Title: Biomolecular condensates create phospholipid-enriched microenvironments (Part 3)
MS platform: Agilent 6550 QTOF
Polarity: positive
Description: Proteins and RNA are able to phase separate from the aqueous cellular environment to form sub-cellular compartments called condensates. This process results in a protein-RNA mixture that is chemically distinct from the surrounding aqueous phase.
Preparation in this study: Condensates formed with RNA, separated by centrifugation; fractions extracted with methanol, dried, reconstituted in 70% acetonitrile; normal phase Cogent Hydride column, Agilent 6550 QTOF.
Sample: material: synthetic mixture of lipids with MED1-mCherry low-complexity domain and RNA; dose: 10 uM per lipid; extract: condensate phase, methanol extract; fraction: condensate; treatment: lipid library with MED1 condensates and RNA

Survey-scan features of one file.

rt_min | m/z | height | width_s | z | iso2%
10.31 | 318.301 | 1.4e5 | 9 | 1 | -
10.31 | 556.307 | 6.4e4 | 9 | 1 | -
10.33 | 358.229 | 6.3e5 | 10 | 1 | 3
10.33 | 810.404 | 9.2e4 | 9 | 1 | 24
10.35 | 284.331 | 6.7e4 | 11 | 1 | -
10.36 | 607.159 | 1.4e5 | 10 | 1 | 20
10.38 | 173.092 | 3.6e4 | 14 | - | -
10.39 | 372.244 | 7.8e5 | 10 | 1 | 3
10.43 | 277.192 | 7.2e6 | 10 | 1 | 2
10.43 | 125.071 | 1.2e5 | 8 | - | -
10.43 | 182.190 | 5.3e4 | 9 | - | -
10.43 | 199.119 | 4.0e4 | 10 | - | -
10.45 | 130.159 | 4.4e5 | 9 | 1 | -
10.45 | 275.176 | 1.4e5 | 10 | 1 | -
10.45 | 362.327 | 5.4e4 | 8 | - | -
10.45 | 234.109 | 5.0e4 | 10 | - | -
10.46 | 307.115 | 1.2e6 | 17 | 1 | 2
10.46 | 335.233 | 2.8e5 | 13 | 1 | -
10.46 | 368.255 | 8.9e4 | 10 | 1 | -
10.46 | 321.130 | 6.6e4 | 19 | - | -
10.46 | 365.167 | 5.4e4 | 11 | - | -
10.48 | 118.086 | 1.0e5 | 11 | - | -
10.48 | 351.228 | 7.1e4 | 13 | 1 | -
10.48 | 369.384 | 6.3e4 | 9 | 1 | -
10.48 | 412.281 | 3.4e4 | 10 | - | -
10.51 | 138.091 | 6.2e4 | 9 | - | -
10.54 | 235.180 | 7.7e4 | 9 | - | -
10.56 | 331.046 | 1.4e5 | 11 | - | -
10.59 | 623.137 | 4.1e5 | 14 | 1 | 6
10.61 | 440.277 | 7.0e4 | 9 | - | -
10.61 | 953.173 | 5.0e4 | 10 | - | -
10.61 | 371.076 | 3.4e4 | 13 | - | -
10.63 | 210.134 | 2.8e5 | 5 | - | -
10.63 | 915.227 | 2.3e5 | 16 | 1 | 10
10.64 | 338.292 | 4.0e4 | 7 | - | -
10.68 | 122.097 | 1.4e6 | 6 | 1 | -
10.68 | 192.160 | 6.5e4 | 4 | - | -
10.71 | 351.152 | 9.2e5 | 9 | 1 | -
10.71 | 59.060 | 1.4e5 | 10 | - | -
10.73 | 315.081 | 9.1e5 | 9 | 1 | -
10.88 | 132.066 | 1.4e5 | 27 | - | -
10.89 | 293.101 | 2.4e7 | 45 | 1 | 3
10.89 | 160.061 | 3.7e5 | 18 | - | -
10.89 | 247.093 | 6.2e4 | 48 | - | -
10.97 | 331.046 | 8.7e4 | 10 | - | -
10.99 | 235.093 | 2.7e6 | 7 | 1 | -
10.99 | 496.341 | 1.6e5 | 15 | 1 | -
10.99 | 237.106 | 4.4e4 | 5 | - | -
11.04 | 570.361 | 5.2e4 | 16 | 2 | -
11.12 | 187.072 | 1.1e6 | 12 | 1 | -
11.12 | 249.109 | 2.1e5 | 11 | 1 | -
11.16 | 118.086 | 3.2e5 | 35 | - | -
11.24 | 592.374 | 8.4e4 | 17 | 2 | -
11.26 | 178.107 | 6.9e4 | 10 | - | -
11.27 | 177.087 | 1.7e5 | 11 | - | -
11.29 | 384.215 | 3.6e5 | 10 | 1 | -
11.37 | 191.103 | 4.3e4 | 11 | - | -
11.47 | 614.387 | 8.5e4 | 17 | 2 | -
11.54 | 351.228 | 1.6e5 | 168 | - | -
11.55 | 368.255 | 1.5e5 | 160 | - | -
11.59 | 59.060 | 2.5e5 | 171 | - | -
11.60 | 335.233 | 3.7e4 | 167 | - | -
11.60 | 159.113 | 3.4e4 | 12 | - | -
11.69 | 636.400 | 8.3e4 | 17 | 2 | -
11.73 | 428.216 | 6.4e4 | 11 | - | -
11.75 | 370.164 | 2.4e6 | 10 | 1 | 2
11.75 | 448.140 | 1.4e5 | 11 | 1 | -
11.77 | 191.103 | 1.5e5 | 12 | 1 | -
11.85 | 277.191 | 2.0e5 | 66 | 1 | -
11.87 | 658.413 | 7.2e4 | 18 | 2 | -
12.02 | 148.097 | 2.4e5 | 11 | 1 | -
12.07 | 680.426 | 5.7e4 | 19 | 2 | -
12.08 | 177.088 | 8.7e5 | 11 | 1 | -
12.12 | 365.167 | 1.5e5 | 147 | - | -
12.13 | 369.257 | 3.9e4 | 160 | - | -
12.13 | 173.092 | 3.6e4 | 143 | - | -
12.18 | 412.282 | 7.2e4 | 153 | - | -
12.20 | 205.119 | 1.1e5 | 11 | - | -
12.25 | 352.232 | 3.4e4 | 176 | - | -
12.27 | 702.439 | 4.3e4 | 19 | 2 | -
12.31 | 367.094 | 5.0e4 | 142 | - | -
12.40 | 184.134 | 3.7e4 | 11 | - | -
12.41 | 283.214 | 3.3e4 | 12 | - | -
12.63 | 129.066 | 4.4e5 | 20 | 1 | -
12.74 | 294.204 | 7.6e4 | 65 | - | -
13.04 | 314.137 | 3.5e4 | 13 | - | -
13.09 | 224.129 | 3.3e5 | 30 | 1 | -
13.29 | 194.118 | 5.8e4 | 20 | - | -
13.59 | 321.130 | 1.6e5 | 343 | - | -
13.97 | 399.072 | 1.0e5 | 24 | 1 | 20
14.10 | 449.147 | 4.0e4 | 20 | - | -
14.12 | 450.308 | 6.6e4 | 19 | 1 | -
14.12 | 433.282 | 6.4e4 | 22 | 1 | -
14.13 | 141.114 | 2.3e6 | 20 | 1 | -
14.13 | 531.201 | 1.0e5 | 14 | 1 | -
14.15 | 85.076 | 5.0e4 | 21 | - | -
14.70 | 147.113 | 3.7e4 | 18 | - | -
14.78 | 258.111 | 1.7e6 | 11 | 1 | 2
14.78 | 336.088 | 2.0e5 | 12 | 1 | -
14.78 | 362.084 | 4.3e4 | 13 | - | -
15.14 | 371.076 | 6.4e4 | 248 | - | -
15.19 | 189.087 | 2.0e5 | 274 | - | -
15.62 | 310.202 | 4.8e4 | 333 | - | -
15.62 | 385.091 | 4.4e4 | 129 | - | -
15.76 | 118.123 | 6.1e4 | 23 | - | -
15.79 | 307.115 | 1.0e7 | 198 | 1 | 2
15.80 | 292.114 | 2.2e5 | 285 | - | -
15.82 | 174.076 | 5.4e4 | 140 | - | -
15.82 | 221.117 | 5.3e4 | 386 | - | -
15.82 | 131.082 | 3.2e4 | 114 | - | -
15.90 | 237.112 | 6.0e4 | 338 | - | -
16.63 | 629.153 | 4.3e4 | 45 | 1 | -
16.63 | 352.155 | 3.8e4 | 40 | - | -
16.70 | 351.152 | 2.6e5 | 42 | - | -
16.76 | 315.081 | 5.8e6 | 44 | 1 | 2
16.86 | 329.097 | 3.0e6 | 44 | 1 | 2
16.86 | 365.167 | 1.3e5 | 41 | 1 | -
16.91 | 651.135 | 3.4e4 | 164 | 1 | -
16.95 | 314.096 | 1.8e5 | 42 | - | -
17.03 | 412.282 | 4.4e4 | 57 | - | -
17.09 | 367.094 | 1.0e5 | 266 | - | -
17.09 | 368.255 | 8.1e4 | 219 | - | -
17.11 | 343.112 | 8.8e4 | 45 | - | -
17.24 | 351.228 | 9.6e4 | 345 | - | -
17.41 | 346.010 | 1.7e5 | 42 | 1 | 4
17.46 | 389.974 | 4.8e4 | 43 | - | -
17.51 | 367.992 | 7.3e4 | 44 | - | -
17.82 | 147.113 | 7.0e4 | 29 | - | -
17.94 | 359.044 | 1.3e5 | 100 | - | -
17.95 | 351.002 | 4.3e4 | 50 | - | -
17.97 | 268.999 | 2.7e5 | 55 | 1 | -
17.99 | 104.992 | 4.4e5 | 77 | - | -
17.99 | 381.026 | 6.5e4 | 80 | 1 | -
18.02 | 186.996 | 3.4e5 | 66 | - | -
18.04 | 337.063 | 2.4e5 | 128 | 1 | -
18.17 | 64.015 | 9.0e4 | 123 | - | -
18.58 | 106.086 | 4.2e4 | 31 | 1 | -
18.73 | 335.233 | 3.7e4 | 316 | - | -
19.01 | 343.112 | 1.1e5 | 86 | - | -
19.05 | 412.282 | 3.6e4 | 157 | - | -
19.20 | 314.096 | 2.1e5 | 93 | - | -
19.31 | 330.100 | 4.3e5 | 108 | - | -
19.36 | 329.097 | 3.7e6 | 103 | - | -
19.38 | 331.101 | 7.7e4 | 103 | 1 | -
19.61 | 315.081 | 6.9e6 | 114 | - | -
19.68 | 316.084 | 7.2e5 | 114 | 1 | -
20.30 | 294.206 | 3.8e4 | 52 | - | -
20.37 | 295.103 | 1.1e5 | 209 | - | -
20.68 | 293.099 | 5.8e6 | 206 | 1 | -
21.30 | 351.152 | 9.7e5 | 165 | - | -
21.40 | 352.155 | 1.3e5 | 166 | - | -
21.59 | 366.170 | 8.5e4 | 305 | 1 | -
21.78 | 365.168 | 5.5e5 | 307 | - | -
22.22 | 160.061 | 7.9e4 | 328 | - | -
22.64 | 132.066 | 3.2e4 | 325 | - | -
23.05 | 327.999 | 3.8e4 | 120 | - | -
23.20 | 318.939 | 5.7e4 | 158 | - | -
23.21 | 313.984 | 1.2e5 | 143 | - | -
23.56 | 292.114 | 3.5e5 | 160 | - | -
23.66 | 307.115 | 1.2e7 | 228 | 1 | 2
23.68 | 321.130 | 2.4e5 | 337 | - | -
23.78 | 174.076 | 6.6e4 | 222 | - | -
23.89 | 235.093 | 4.7e5 | 136 | - | -
23.89 | 249.108 | 4.6e4 | 142 | - | -
23.96 | 236.096 | 4.7e4 | 134 | - | -
23.96 | 322.133 | 3.6e4 | 340 | - | -
24.79 | 351.152 | 3.9e5 | 75 | 1 | -
25.04 | 315.081 | 2.1e6 | 64 | 1 | -
25.08 | 317.085 | 4.4e4 | 64 | - | -
25.15 | 369.241 | 3.2e4 | 423 | - | -
25.22 | 343.111 | 4.6e4 | 53 | - | -
25.63 | 383.254 | 1.0e5 | 58 | 1 | -
25.65 | 170.129 | 1.2e6 | 13 | 1 | 1
25.65 | 184.145 | 4.6e4 | 12 | - | -
25.66 | 265.178 | 8.3e4 | 6 | 1 | -
25.66 | 156.114 | 7.7e4 | 7 | - | -
25.66 | 111.092 | 7.4e4 | 10 | 1 | -
25.66 | 115.123 | 7.3e4 | 5 | - | -
25.66 | 369.010 | 6.2e4 | 7 | 1 | 14
25.66 | 178.123 | 5.4e4 | 5 | 1 | -
25.66 | 136.940 | 4.5e4 | 5 | - | -
25.66 | 236.165 | 3.6e4 | 5 | - | -
25.68 | 102.128 | 3.9e6 | 5 | 1 | -
25.68 | 104.107 | 6.0e5 | 5 | 1 | -
25.68 | 155.129 | 3.0e5 | 4 | - | -
25.68 | 88.112 | 1.3e5 | 6 | 1 | -
25.68 | 116.143 | 6.3e4 | 4 | - | -
25.68 | 134.118 | 6.2e4 | 5 | 1 | 22
25.70 | 148.114 | 5.6e4 | 6 | - | -
25.70 | 461.359 | 3.6e4 | 46 | 1 | -
25.71 | 59.060 | 4.4e5 | 405 | 1 | -
25.71 | 157.170 | 3.5e5 | 6 | 1 | -
25.73 | 365.167 | 4.8e5 | 6 | 1 | 3
25.73 | 331.054 | 4.0e5 | 26 | 1 | 8
25.73 | 46.064 | 4.6e4 | 12 | - | -
25.73 | 369.239 | 3.4e4 | 13 | - | -
25.75 | 351.151 | 2.1e5 | 7 | 1 | -
25.76 | 345.070 | 3.5e5 | 23 | 1 | 8
26.06 | 294.206 | 4.9e4 | 154 | - | -
